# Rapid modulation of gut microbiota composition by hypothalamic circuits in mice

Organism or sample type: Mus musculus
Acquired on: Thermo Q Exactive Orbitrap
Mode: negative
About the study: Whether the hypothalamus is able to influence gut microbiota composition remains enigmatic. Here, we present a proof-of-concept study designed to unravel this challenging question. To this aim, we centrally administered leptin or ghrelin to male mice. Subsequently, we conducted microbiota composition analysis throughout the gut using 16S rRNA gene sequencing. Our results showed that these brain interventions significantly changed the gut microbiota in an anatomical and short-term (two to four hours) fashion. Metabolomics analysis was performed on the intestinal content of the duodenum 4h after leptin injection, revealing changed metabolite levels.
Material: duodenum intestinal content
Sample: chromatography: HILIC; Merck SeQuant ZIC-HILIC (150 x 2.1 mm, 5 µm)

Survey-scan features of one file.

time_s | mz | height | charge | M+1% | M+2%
753 | 232.9316 | 1.4e5 | - | - | -
753 | 331.1262 | 1.4e5 | - | - | -
753 | 300.0492 | 1.3e5 | - | - | -
753 | 503.1602 | 1.2e5 | - | - | -
753 | 333.0593 | 1.0e5 | - | - | -
753 | 497.2510 | 9.3e4 | - | - | -
753 | 229.0045 | 8.4e4 | - | - | -
753 | 297.2437 | 4.7e4 | - | - | -
753 | 160.0449 | 3.6e4 | - | - | -
753 | 160.0415 | 3.5e4 | - | - | -
756 | 237.0843 | 7.2e5 | - | - | -
756 | 242.0762 | 4.2e5 | - | - | -
756 | 233.0782 | 1.9e5 | - | - | -
756 | 91.0186 | 7.7e4 | - | - | -
756 | 135.0464 | 6.1e4 | - | - | -
756 | 144.9930 | 5.4e4 | - | - | -
756 | 157.0630 | 4.4e4 | - | - | -
756 | 69.0095 | 3.6e4 | - | - | -
756 | 154.0522 | 3.6e4 | - | - | -
756 | 183.0560 | 3.4e4 | - | - | -
756 | 169.0629 | 3.1e4 | - | - | -
756 | 199.0729 | 2.6e4 | - | - | -
759 | 135.0326 | 5.3e5 | - | - | -
759 | 91.0275 | 3.5e5 | - | - | -
759 | 203.0681 | 1.8e5 | - | - | -
759 | 303.1311 | 1.2e5 | - | - | -
759 | 304.1149 | 9.4e4 | - | - | -
759 | 496.3246 | 6.1e4 | - | - | -
759 | 133.0201 | 6.0e4 | - | - | -
759 | 183.0004 | 5.8e4 | - | - | -
759 | 174.0998 | 4.5e4 | - | - | -
759 | 118.0241 | 4.3e4 | - | - | -
759 | 213.1250 | 3.7e4 | - | - | -
759 | 171.0673 | 3.1e4 | - | - | -
759 | 162.0784 | 3.0e4 | - | - | -
763 | 282.0359 | 6.6e5 | - | - | -
763 | 115.0050 | 2.9e5 | - | - | -
763 | 78.9583 | 1.6e5 | - | - | -
763 | 182.9977 | 1.3e5 | - | - | -
763 | 196.0552 | 8.2e4 | - | - | -
763 | 135.9722 | 7.2e4 | - | - | -
763 | 91.9909 | 5.8e4 | - | - | -
763 | 178.0520 | 3.6e4 | - | - | -
766 | 246.1096 | 8.7e5 | - | - | -
766 | 514.2624 | 3.2e5 | - | - | -
766 | 487.2155 | 1.8e5 | - | - | -
766 | 187.9426 | 1.4e5 | - | - | -
766 | 133.0103 | 5.9e4 | - | - | -
766 | 94.9726 | 5.1e4 | - | - | -
766 | 210.0706 | 4.4e4 | - | - | -
766 | 273.1202 | 4.1e4 | - | - | -
766 | 91.0975 | 3.6e4 | - | - | -
766 | 229.0124 | 3.2e4 | - | - | -
769 | 276.1199 | 4.8e5 | 1 | 12 | -
769 | 242.0521 | 1.9e5 | - | - | -
769 | 718.2195 | 1.5e5 | - | - | -
769 | 159.0674 | 5.4e4 | - | - | -
769 | 293.2120 | 3.0e4 | - | - | -
772 | 90.9813 | 3.7e5 | - | - | -
772 | 539.1369 | 1.3e5 | - | - | -
776 | 273.0379 | 7.5e5 | - | - | -
776 | 566.1577 | 4.8e5 | - | - | -
776 | 617.1564 | 2.0e5 | - | - | -
776 | 503.1603 | 1.3e5 | - | - | -
776 | 334.1254 | 8.5e4 | - | - | -
776 | 366.2150 | 7.4e4 | - | - | -
776 | 249.9424 | 5.4e4 | - | - | -
776 | 168.9821 | 4.7e4 | - | - | -
776 | 370.1738 | 3.8e4 | - | - | -
776 | 143.0725 | 3.4e4 | - | - | -
779 | 301.1306 | 4.6e5 | - | - | -
779 | 387.1148 | 1.5e5 | - | - | -
779 | 248.9221 | 1.3e5 | - | - | -
779 | 333.1419 | 1.1e5 | - | - | -
779 | 229.0056 | 9.0e4 | - | - | -
779 | 360.1528 | 7.1e4 | - | - | -
779 | 91.0166 | 6.3e4 | - | - | -
779 | 194.1042 | 4.4e4 | - | - | -
779 | 128.0392 | 3.6e4 | - | - | -
779 | 396.1381 | 3.5e4 | - | - | -
779 | 164.0294 | 2.6e4 | - | - | -
782 | 131.0475 | 6.9e5 | - | - | -
782 | 90.9938 | 1.6e5 | - | - | -
782 | 259.0221 | 8.0e4 | - | - | -
782 | 90.9877 | 6.1e4 | - | - | -
782 | 145.0155 | 3.3e4 | - | - | -
782 | 162.0571 | 3.0e4 | - | - | -
785 | 233.0783 | 4.1e5 | - | - | -
785 | 260.0445 | 2.0e5 | - | - | -
785 | 437.2518 | 1.7e5 | - | - | -
785 | 306.1306 | 1.6e5 | - | - | -
785 | 339.1161 | 1.5e5 | - | - | -
785 | 180.9740 | 1.4e5 | - | - | -
785 | 235.9540 | 1.3e5 | - | - | -
785 | 142.9829 | 1.1e5 | - | - | -
785 | 182.9807 | 9.9e4 | - | - | -
785 | 500.2467 | 8.1e4 | - | - | -
785 | 157.0128 | 8.0e4 | - | - | -
785 | 102.9578 | 7.5e4 | - | - | -
785 | 116.9299 | 5.6e4 | - | - | -
785 | 260.0886 | 4.7e4 | - | - | -
785 | 84.0097 | 4.7e4 | - | - | -
785 | 194.9251 | 4.6e4 | - | - | -
785 | 189.9324 | 4.4e4 | - | - | -
785 | 200.0938 | 3.6e4 | - | - | -
785 | 126.9064 | 3.1e4 | - | - | -
789 | 317.1469 | 2.3e5 | - | - | -
789 | 268.0785 | 2.2e5 | - | - | -
789 | 164.9581 | 1.4e5 | - | - | -
789 | 294.0765 | 1.2e5 | - | - | -
789 | 149.0478 | 1.1e5 | - | - | -
789 | 142.9762 | 1.1e5 | - | - | -
789 | 83.0256 | 1.1e5 | - | - | -
789 | 157.9773 | 9.3e4 | - | - | -
789 | 363.1526 | 9.1e4 | - | - | -
789 | 217.9924 | 8.8e4 | - | - | -
789 | 126.0321 | 8.6e4 | - | - | -
789 | 317.1106 | 8.0e4 | - | - | -
789 | 295.0895 | 7.4e4 | - | - | -
789 | 273.0704 | 7.0e4 | - | - | -
789 | 159.9731 | 5.8e4 | - | - | -
789 | 130.9586 | 5.7e4 | - | - | -
789 | 208.9353 | 5.7e4 | - | - | -
789 | 235.9264 | 5.3e4 | - | - | -
789 | 223.0465 | 5.3e4 | - | - | -
789 | 99.0095 | 4.9e4 | - | - | -
789 | 84.9437 | 4.4e4 | - | - | -
789 | 63.9926 | 4.2e4 | - | - | -
789 | 174.0030 | 4.1e4 | - | - | -
789 | 413.1794 | 4.1e4 | - | - | -
789 | 156.0063 | 3.5e4 | - | - | -
789 | 124.0165 | 3.0e4 | - | - | -
792 | 96.9704 | 4.4e5 | - | - | -
792 | 129.9770 | 2.0e5 | - | - | -
792 | 371.2666 | 1.5e5 | 1 | 20 | -
792 | 467.2627 | 1.5e5 | - | - | -
792 | 175.0258 | 1.3e5 | - | - | -
792 | 418.1942 | 8.7e4 | - | - | -
792 | 91.0352 | 3.5e4 | - | - | -
792 | 429.2107 | 3.2e4 | - | - | -
792 | 160.8430 | 2.3e4 | - | - | -
795 | 246.1096 | 5.4e5 | - | - | -
795 | 202.0841 | 5.0e5 | - | - | -
795 | 273.1201 | 2.4e5 | - | - | -
795 | 373.2090 | 7.5e4 | - | - | -
795 | 136.8642 | 4.7e4 | - | - | -
795 | 267.9524 | 4.5e4 | - | - | -
795 | 189.0415 | 4.0e4 | - | - | -
795 | 344.1578 | 3.8e4 | - | - | -
795 | 434.1892 | 3.1e4 | - | - | -
798 | 330.1419 | 7.1e5 | - | - | -
798 | 188.0685 | 3.1e5 | - | - | -
798 | 119.9483 | 6.6e4 | - | - | -
798 | 197.9639 | 3.3e4 | - | - | -
801 | 538.2983 | 6.3e5 | 1 | 28 | -
801 | 258.0382 | 1.6e5 | - | - | -
801 | 390.1632 | 5.2e4 | - | - | -
801 | 82.9466 | 4.5e4 | - | - | -
805 | 303.1307 | 1.3e5 | - | - | -
805 | 550.2984 | 1.3e5 | - | - | -
805 | 304.2364 | 3.1e4 | - | - | -
805 | 271.2276 | 3.0e4 | - | - | -
808 | 273.0201 | 5.5e5 | - | - | -
808 | 370.0888 | 3.5e5 | - | - | -
808 | 292.0721 | 2.9e5 | - | - | -
808 | 319.0911 | 2.3e5 | - | - | -
808 | 224.0782 | 2.1e5 | - | - | -
808 | 387.1146 | 1.2e5 | - | - | -
808 | 255.0098 | 9.1e4 | - | - | -
808 | 354.0728 | 8.1e4 | - | - | -
808 | 294.0695 | 7.7e4 | - | - | -
808 | 135.0463 | 5.3e4 | - | - | -
808 | 362.0504 | 4.3e4 | - | - | -
808 | 173.0576 | 3.7e4 | - | - | -
808 | 280.2363 | 3.1e4 | - | - | -
811 | 386.0335 | 6.3e5 | - | - | -
811 | 589.3357 | 2.6e5 | 1 | 26 | -
811 | 158.0582 | 2.6e5 | - | - | -
811 | 242.0727 | 1.5e5 | - | - | -
811 | 296.9816 | 7.4e4 | - | - | -
814 | 241.0122 | 8.0e5 | - | - | -
814 | 138.9861 | 7.1e4 | - | - | -
814 | 133.0207 | 6.7e4 | - | - | -
814 | 363.1521 | 4.5e4 | - | - | -
814 | 213.0888 | 3.0e4 | - | - | -
817 | 262.1042 | 4.2e5 | - | - | -
817 | 290.0990 | 1.8e5 | - | - | -
821 | 273.1202 | 9.2e5 | - | - | -
821 | 606.0742 | 4.5e5 | - | - | -
821 | 232.0941 | 4.0e5 | - | - | -
821 | 267.1458 | 2.8e5 | - | - | -
821 | 202.0841 | 2.7e5 | - | - | -
821 | 385.2571 | 1.7e5 | - | - | -
821 | 454.3034 | 1.4e5 | - | - | -
821 | 175.0258 | 1.2e5 | - | - | -
821 | 319.1261 | 9.9e4 | - | - | -
821 | 418.1586 | 5.6e4 | - | - | -
821 | 183.0004 | 5.5e4 | - | - | -
821 | 85.0299 | 3.2e4 | - | - | -
821 | 91.0972 | 3.0e4 | - | - | -
